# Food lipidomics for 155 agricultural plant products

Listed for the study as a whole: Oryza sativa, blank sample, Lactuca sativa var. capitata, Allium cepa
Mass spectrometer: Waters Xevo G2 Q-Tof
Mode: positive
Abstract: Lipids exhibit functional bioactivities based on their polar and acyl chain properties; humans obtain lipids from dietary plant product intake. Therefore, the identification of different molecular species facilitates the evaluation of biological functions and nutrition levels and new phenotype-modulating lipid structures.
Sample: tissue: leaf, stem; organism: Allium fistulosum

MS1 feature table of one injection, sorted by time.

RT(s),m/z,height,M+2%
71,376.918,4.9e2,-
71,272.285,3.3e2,-
71,182.985,3.1e2,-
72,599.409,3.6e2,-
72,621.428,3.6e2,-
73,353.258,4.9e2,-
73,171.149,3.3e2,-
74,664.462,2.8e2,-
74,302.276,3.0e2,-
75,205.085,8.2e2,-
75,694.397,5.4e2,-
75,518.314,4.8e2,-
75,188.954,3.8e2,-
75,267.172,3.6e2,-
76,279.161,1.4e3,-
76,576.403,3.5e2,-
76,241.200,2.7e2,-
77,576.414,4.7e2,-
77,265.143,4.7e2,-
77,118.087,4.2e2,-
77,129.105,3.6e2,-
77,296.258,1.1e3,-
78,298.276,5.5e2,-
78,518.334,4.4e2,-
78,272.291,2.9e2,-
78,190.956,8.3e2,-
78,191.077,3.1e2,-
79,1034.605,5.1e2,-
79,533.398,4.9e2,-
79,146.982,3.3e2,-
79,532.388,7.5e2,-
79,279.224,4.4e2,-
79,280.255,3.8e2,-
80,155.973,4.1e2,-
80,397.300,3.7e2,-
80,171.144,3.5e2,-
80,144.981,7.4e2,-
80,340.289,4.8e2,-
80,427.309,4.1e2,-
81,444.332,8.1e2,-
